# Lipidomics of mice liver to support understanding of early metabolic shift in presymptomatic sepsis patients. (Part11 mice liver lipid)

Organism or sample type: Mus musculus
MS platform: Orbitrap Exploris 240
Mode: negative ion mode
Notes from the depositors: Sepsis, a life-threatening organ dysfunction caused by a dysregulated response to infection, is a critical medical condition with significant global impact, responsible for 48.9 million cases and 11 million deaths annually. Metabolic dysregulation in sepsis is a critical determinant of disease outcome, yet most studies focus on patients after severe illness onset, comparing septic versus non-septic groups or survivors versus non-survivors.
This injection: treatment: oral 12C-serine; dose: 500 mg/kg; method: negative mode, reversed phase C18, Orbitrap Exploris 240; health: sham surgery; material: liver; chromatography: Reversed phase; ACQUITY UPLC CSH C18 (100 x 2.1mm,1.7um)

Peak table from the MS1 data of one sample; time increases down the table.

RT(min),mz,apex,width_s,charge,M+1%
6.31,1014.479,1.4e5,8,1,64
6.31,952.504,1.4e5,8,1,37
6.31,1040.477,9.8e4,9,1,83
6.31,1160.481,9.6e4,7,1,55
6.31,968.487,9.0e4,7,1,71
6.31,960.539,8.5e4,7,1,58
6.31,962.473,8.0e4,9,1,70
6.31,886.510,6.1e4,5,-,-
6.31,318.937,5.8e4,11,-,-
6.31,503.140,4.9e4,21,-,-
6.32,1154.465,1.3e5,9,1,70
6.32,819.532,1.2e5,6,-,-
6.32,313.054,1.1e5,61,-,-
6.32,1008.527,9.2e4,8,1,61
6.32,1222.451,7.8e4,10,1,82
6.32,1030.458,6.9e4,9,-,-
6.32,1085.473,5.9e4,7,-,-
6.32,1020.494,5.1e4,11,1,70
6.33,843.549,2.2e5,7,-,-
6.33,911.529,1.3e5,8,-,-
6.33,1031.531,9.8e4,9,-,-
6.33,1017.484,6.7e4,8,1,56
6.37,910.436,8.6e4,9,1,43
6.38,842.450,1.5e5,7,1,42
6.38,810.459,5.0e4,5,-,-
6.39,780.479,2.3e5,7,1,46
6.39,848.467,8.4e4,9,1,50
6.43,297.869,5.5e4,14,-,-
6.44,257.819,1.4e5,14,-,-
6.44,303.939,9.3e4,9,-,-
6.44,209.834,9.1e4,11,-,-
6.44,220.814,8.6e4,10,-,-
6.44,212.911,7.2e4,20,-,-
6.44,313.968,7.0e4,59,-,-
6.44,218.817,6.8e4,11,-,-
6.44,352.854,5.8e4,4,-,-
6.44,244.895,5.8e4,4,-,-
6.44,242.898,5.4e4,11,-,-
6.44,305.936,5.3e4,20,-,-
6.44,225.799,5.3e4,5,-,-
6.45,261.892,1.4e5,95,-,-
6.46,897.549,9.4e4,7,1,56
6.46,774.539,5.8e4,5,-,-
6.48,733.480,1.5e5,17,1,52
6.48,847.479,4.7e4,7,-,-
6.49,255.822,1.4e5,16,-,-
6.49,492.109,1.1e5,13,1,29
6.49,1028.440,8.3e4,6,-,-
6.50,892.465,2.5e5,7,1,58
6.50,773.533,2.2e5,7,-,-
6.50,898.482,1.6e5,7,1,50
6.50,812.521,1.4e5,6,1,73
6.50,820.465,8.9e4,7,-,-
6.50,860.474,8.7e4,5,-,-
6.50,1022.423,6.7e4,8,-,-
6.50,882.453,5.9e4,7,1,39
6.50,966.468,5.5e4,7,1,46
6.51,804.479,1.8e5,7,1,38
6.51,960.452,1.7e5,7,1,58
6.51,866.449,1.0e5,7,1,53
6.51,821.468,7.8e4,6,1,53
6.51,796.513,7.3e4,7,1,57
6.51,934.438,6.9e4,7,1,53
6.51,430.860,5.7e4,18,-,-
6.51,872.467,5.4e4,9,1,65
6.51,753.507,5.4e4,7,-,-
6.51,1006.530,5.4e4,11,-,-
6.51,924.482,4.7e4,5,1,44
6.52,944.562,7.3e4,9,1,52
6.52,1090.410,5.6e4,9,1,61
6.52,1029.443,5.2e4,7,-,-
6.53,553.233,9.3e4,5,-,-
6.53,555.230,8.8e4,5,-,-
6.53,906.547,5.0e4,10,-,-
6.54,808.533,7.3e4,8,1,41
6.54,852.506,6.5e4,8,-,-
6.54,598.373,6.4e4,6,-,-
6.55,936.520,1.1e5,8,1,47
6.55,593.121,7.7e4,7,1,50
6.55,920.479,4.7e4,6,-,-
6.57,930.502,2.4e5,7,1,42
6.57,593.197,6.0e4,8,-,-
6.57,1128.448,5.5e4,5,1,42
6.57,1060.458,5.1e4,11,-,-
6.59,790.511,1.6e5,8,1,43
6.59,856.532,1.4e5,9,1,59
6.59,305.917,6.7e4,7,-,-
6.59,858.501,6.4e4,8,-,-
6.60,576.863,9.6e4,10,-,-
6.60,918.501,8.7e4,6,1,52
6.60,641.311,6.5e4,7,-,-
6.60,228.846,6.2e4,19,-,-
6.60,456.862,6.0e4,9,-,-
6.61,372.901,2.5e5,20,-,-
6.61,531.238,1.2e5,6,1,46
6.61,274.960,1.2e5,36,-,-
6.61,638.834,1.1e5,9,-,-
6.61,544.350,1.1e5,7,-,-
6.61,605.381,1.1e5,7,1,32
6.61,321.904,1.0e5,14,-,-
6.61,778.515,9.7e4,7,1,43
6.61,277.184,8.3e4,12,-,-
6.61,561.374,8.2e4,7,-,-
6.61,833.591,7.2e4,5,1,60
6.61,291.200,6.4e4,9,-,-
6.61,446.845,5.8e4,11,-,-
6.61,300.902,5.8e4,8,-,-
6.61,384.875,5.4e4,14,-,-
6.61,498.848,5.1e4,9,-,-
6.61,706.820,5.0e4,11,-,-
6.61,537.293,4.9e4,5,-,-
6.61,588.820,4.8e4,5,-,-
6.61,219.950,4.8e4,11,-,-
6.61,554.869,4.7e4,18,-,-
6.62,887.671,2.6e5,5,1,60
6.62,545.346,2.2e5,6,1,34
6.62,248.960,2.1e5,8,-,-
6.62,378.918,2.1e5,12,-,-
6.62,343.995,1.9e5,11,1,14
6.62,530.270,1.8e5,5,1,38
6.62,570.846,1.8e5,7,-,-
6.62,486.280,1.8e5,5,1,34
6.62,610.253,1.7e5,7,1,58
6.62,514.275,1.7e5,5,1,46
6.62,531.350,1.5e5,5,1,29
6.62,502.859,1.4e5,19,-,-
6.62,248.849,1.0e5,7,-,-
6.62,529.238,1.0e5,6,-,-
6.62,528.237,9.8e4,6,-,-
6.62,544.232,9.4e4,6,-,-
6.62,246.852,9.3e4,7,-,-
6.62,424.911,7.6e4,9,-,-
6.62,529.279,7.5e4,4,-,-
6.62,575.357,7.4e4,7,-,-
6.62,514.893,6.8e4,7,-,-
6.62,356.923,6.2e4,41,-,-
6.62,562.337,6.1e4,8,-,-
6.62,320.886,5.9e4,8,-,-
6.62,206.962,5.9e4,9,-,-
6.62,458.861,5.6e4,5,-,-
6.62,592.837,5.4e4,7,-,-
6.62,418.894,5.3e4,22,-,-
6.62,975.686,4.7e4,5,-,-
6.62,527.237,4.7e4,3,-,-
6.63,310.931,2.3e5,20,-,-
6.63,508.876,1.9e5,9,-,-
6.63,229.920,1.5e5,24,-,-
6.63,229.874,1.5e5,30,-,-
6.63,297.153,1.3e5,16,1,18
6.63,485.272,1.3e5,5,-,-
6.63,599.228,1.1e5,6,-,-
6.63,545.232,9.2e4,6,-,-
6.63,530.239,7.7e4,5,-,-
6.63,524.849,7.6e4,7,-,-
6.63,446.906,7.4e4,7,-,-
6.63,504.247,7.0e4,5,-,-
6.63,525.239,6.9e4,6,-,-
6.63,930.680,6.6e4,5,-,-
6.63,626.202,6.5e4,7,1,37
6.63,250.847,6.2e4,7,-,-
6.63,563.228,6.2e4,4,-,-
6.63,326.188,6.0e4,15,-,-
6.63,265.148,5.8e4,19,-,-
6.63,238.875,5.6e4,3,-,-
6.63,272.959,5.4e4,9,-,-
6.63,259.934,5.4e4,19,-,-
6.63,541.234,5.4e4,7,-,-
6.63,576.802,5.3e4,7,-,-
6.63,644.850,5.0e4,11,-,-
6.63,659.316,4.9e4,7,-,-
6.63,561.227,4.9e4,6,-,-
6.64,217.866,2.1e5,8,-,-
6.64,544.194,1.5e5,7,1,31
6.64,226.966,1.3e5,8,-,-
6.64,519.327,1.3e5,7,1,39
6.64,252.927,1.2e5,6,-,-
6.64,579.224,8.6e4,5,1,45
6.64,378.857,6.5e4,9,-,-
6.64,486.881,5.8e4,9,-,-
6.64,368.889,5.7e4,9,-,-
6.64,312.172,5.7e4,10,-,-
6.64,623.231,5.6e4,4,-,-
6.64,390.873,5.1e4,12,-,-
6.64,609.257,4.9e4,5,-,-
6.64,489.829,4.9e4,11,-,-
6.65,352.853,1.6e5,3,-,-
6.65,566.247,1.4e5,5,-,-
6.65,590.196,1.4e5,8,-,-
6.65,241.946,1.4e5,7,-,-
6.65,231.918,1.3e5,6,-,-
6.65,560.212,1.3e5,7,-,-
6.65,205.988,1.2e5,5,-,-
6.65,367.906,1.2e5,3,-,-
6.65,420.841,1.1e5,7,1,29
6.65,624.205,1.1e5,7,-,-
6.65,554.222,9.9e4,5,-,-
6.65,365.884,9.6e4,5,-,-
6.65,322.887,9.5e4,10,-,-
6.65,307.937,9.2e4,5,-,-
6.65,591.198,8.6e4,7,-,-
6.65,361.889,8.1e4,7,-,-
6.65,246.965,8.1e4,22,-,-
6.65,299.919,7.8e4,10,-,-
6.65,225.799,7.6e4,4,-,-
6.65,316.887,6.8e4,15,-,-
6.65,429.877,6.6e4,5,-,-
6.65,283.856,6.1e4,4,-,-
6.65,620.282,5.9e4,6,-,-
6.65,294.953,5.9e4,8,-,-
6.65,293.884,5.5e4,4,-,-
6.65,416.846,5.3e4,4,-,-
6.65,219.862,5.1e4,5,-,-
6.65,589.200,4.7e4,8,-,-
6.65,550.798,4.7e4,3,-,-
6.66,598.307,1.5e5,9,-,-
6.66,592.194,1.3e5,8,-,-
6.66,227.894,9.0e4,7,-,-
6.66,230.843,4.7e4,9,-,-
6.67,239.903,1.2e5,12,-,-
6.68,208.977,1.4e5,14,-,-
6.68,737.537,1.2e5,5,-,-
6.68,1106.469,1.0e5,15,-,-
6.68,945.512,8.6e4,5,-,-
6.68,883.538,8.0e4,5,-,-
6.68,245.983,6.1e4,11,-,-
6.68,1246.452,5.6e4,4,-,-
6.70,877.523,1.4e5,5,-,-
6.70,816.563,1.3e5,20,-,-
6.70,992.487,1.1e5,4,-,-
6.70,1184.482,9.0e4,3,-,-
6.70,859.535,5.3e4,3,-,-
6.71,1132.466,8.0e4,5,-,-
6.72,1178.464,1.7e5,7,1,65
6.72,988.542,1.4e5,14,-,-
6.72,1094.498,1.2e5,5,-,-
6.72,344.135,8.0e4,13,-,-
6.72,1070.494,5.8e4,4,-,-
6.73,1037.494,1.6e5,5,-,-
6.73,223.028,1.3e5,30,-,-
6.73,1039.489,1.3e5,5,-,-
6.73,987.478,9.2e4,12,-,-
6.73,1118.500,8.7e4,5,-,-
6.73,328.966,8.6e4,4,-,-
6.74,998.492,2.4e5,6,1,69
6.74,1041.486,2.0e5,10,1,99
6.74,201.071,1.6e5,9,-,-
6.74,522.195,1.3e5,8,-,-
6.74,863.538,1.2e5,11,-,-
6.74,995.492,7.8e4,5,-,-
6.75,843.533,2.5e5,11,-,-
6.75,203.074,1.9e5,6,-,-
6.76,806.495,1.7e5,10,-,-
6.76,1003.516,1.1e5,17,-,-
6.76,449.312,9.8e4,13,-,-
6.76,868.466,9.7e4,11,-,-
6.77,790.543,1.6e5,8,1,75
6.77,212.644,1.5e5,8,-,-
6.77,724.491,1.4e5,5,-,-
6.77,227.495,7.6e4,11,-,-
6.77,212.888,6.2e4,6,-,-
6.78,495.244,9.5e4,26,-,-
6.78,212.894,9.0e4,8,-,-
6.78,1004.487,7.3e4,6,-,-
6.79,844.538,7.5e4,12,-,-
6.79,1014.542,7.0e4,4,-,-
6.80,445.238,9.1e4,5,-,-
6.80,807.498,7.4e4,6,-,-
6.80,417.207,7.0e4,10,-,-
6.80,1008.478,5.1e4,14,-,-
6.81,936.533,1.4e5,22,-,-
6.81,1109.475,1.3e5,5,-,-
6.81,608.330,1.1e5,30,-,-
6.81,1040.478,9.7e4,5,-,-
6.81,1081.528,6.6e4,3,-,-
6.82,1064.485,1.7e5,22,1,66
6.82,985.541,1.3e5,10,-,-
6.82,1054.459,9.3e4,15,-,-
6.82,954.512,5.0e4,5,-,-
6.84,1002.509,1.9e5,18,-,-
6.84,1038.481,1.8e5,8,-,-
6.84,1054.523,1.7e5,14,-,-
6.84,1032.528,1.6e5,12,1,61
6.84,976.504,1.3e5,14,1,66
6.84,1132.472,1.0e5,15,1,70
6.84,1184.481,9.9e4,8,1,64
6.84,1094.498,9.8e4,5,-,-
6.84,894.548,7.4e4,6,-,-
6.84,911.517,7.4e4,4,-,-
6.84,1071.506,5.6e4,9,-,-
6.84,900.485,5.4e4,6,-,-
6.84,922.563,4.7e4,5,-,-
6.85,970.493,2.5e5,14,1,64
6.85,997.505,1.4e5,22,-,-
6.85,1179.467,1.1e5,7,-,-
6.85,347.020,9.5e4,19,-,-
6.85,992.486,9.4e4,7,-,-
6.85,300.013,8.6e4,22,-,-
6.85,1168.435,5.5e4,9,-,-
6.85,1100.513,5.3e4,7,-,-
6.86,993.492,9.4e4,6,-,-
6.86,1122.444,7.9e4,7,-,-
6.86,1055.464,6.0e4,14,-,-
6.86,1126.455,5.1e4,14,-,-
6.87,910.514,1.4e5,7,-,-
6.87,271.921,8.3e4,22,-,-
6.87,1246.450,7.4e4,6,1,80
6.87,1200.456,7.0e4,5,-,-
6.87,231.871,5.7e4,19,-,-
6.87,206.960,5.3e4,20,-,-
6.88,204.974,2.5e5,22,-,-
6.88,512.166,1.2e5,23,-,-
6.88,239.903,9.8e4,7,-,-
6.88,222.985,8.8e4,20,-,-
6.88,313.968,7.4e4,7,-,-
6.88,1070.497,7.0e4,8,-,-
6.88,318.937,5.5e4,14,-,-
6.88,495.220,4.8e4,15,-,-
6.88,1177.461,4.7e4,5,-,-
6.90,709.481,1.8e5,17,1,54
6.90,465.246,1.3e5,26,1,28
6.90,257.955,7.7e4,20,-,-
6.91,288.936,2.1e5,20,1,13
6.91,254.957,1.9e5,20,-,-
6.91,565.281,1.0e5,28,1,42
6.91,313.054,9.7e4,22,-,-
6.91,295.043,6.4e4,17,-,-
6.91,362.934,6.1e4,4,-,-
6.91,882.548,5.8e4,11,1,80
6.92,271.007,1.9e5,23,-,-
6.92,211.949,9.1e4,22,-,-
6.92,203.978,6.8e4,24,-,-
6.92,258.959,5.3e4,15,-,-
6.93,1137.494,7.5e4,9,-,-
6.93,253.960,4.8e4,16,-,-
6.95,228.960,2.5e5,22,-,-
6.95,1081.544,9.5e4,10,-,-
6.95,1210.495,7.0e4,9,-,-
6.95,1080.471,6.9e4,9,1,62
6.95,951.515,5.8e4,11,1,75
6.95,1009.543,5.4e4,10,-,-
6.95,514.163,4.7e4,16,-,-
6.96,788.522,2.5e5,8,1,55
6.96,893.565,1.8e5,10,1,59
6.96,960.536,1.6e5,9,1,83
6.96,1143.512,1.2e5,11,1,45
6.96,869.548,1.1e5,9,-,-
6.96,1010.553,8.3e4,9,-,-
6.96,1090.494,8.1e4,7,-,-
6.96,318.023,7.6e4,20,-,-
6.96,1058.544,6.8e4,8,1,86
6.96,1023.518,6.4e4,9,-,-
6.96,1096.510,4.7e4,9,-,-
6.97,1028.524,1.1e5,9,-,-
6.97,212.946,9.3e4,13,-,-
6.97,925.502,8.0e4,7,-,-
6.97,1012.488,7.7e4,11,-,-
6.97,937.536,7.1e4,5,-,-
6.97,535.289,6.3e4,21,-,-
6.97,491.243,5.4e4,7,-,-
6.97,260.932,5.2e4,19,-,-
6.98,1136.492,1.4e5,10,-,-
6.98,990.556,1.1e5,10,-,-
6.98,1204.478,1.1e5,11,1,71
6.98,504.135,1.1e5,20,1,43
6.98,1067.500,7.5e4,7,1,43
6.98,1158.482,7.2e4,9,-,-
6.98,241.946,7.0e4,9,-,-
6.98,1135.487,6.1e4,9,-,-
6.98,872.484,4.9e4,5,-,-
6.99,1142.509,2.1e5,11,-,-
6.99,229.874,1.4e5,21,-,-
6.99,467.189,8.8e4,15,-,-
6.99,1091.503,8.8e4,5,1,80
6.99,1018.498,8.0e4,9,1,76
6.99,225.002,6.5e4,20,-,-
6.99,507.294,6.2e4,22,-,-
6.99,1211.501,5.7e4,9,-,-
6.99,1011.557,4.9e4,11,-,-
6.99,1194.445,4.8e4,13,-,-
7.00,918.481,2.3e5,8,1,47
7.00,763.511,2.0e5,9,1,27
7.00,996.506,1.7e5,9,-,-
7.00,1080.537,1.5e5,10,-,-
7.00,924.499,1.4e5,9,-,-
7.00,1076.527,1.0e5,11,-,-
7.00,1272.465,8.7e4,6,1,49
7.00,1029.530,8.5e4,9,1,39
7.00,543.224,8.4e4,20,-,-
7.00,1024.508,7.6e4,11,-,-
7.00,1004.521,6.0e4,13,-,-
7.00,1022.506,5.6e4,11,-,-
7.00,320.886,4.8e4,17,-,-
7.01,1038.549,9.5e4,10,1,54
7.01,991.558,9.3e4,9,1,61
7.01,950.502,8.9e4,9,-,-
7.01,962.545,7.8e4,9,-,-
7.01,1266.447,5.5e4,9,-,-
7.01,892.485,5.4e4,7,-,-
7.01,926.504,5.3e4,11,-,-
7.01,1160.484,5.0e4,8,1,76
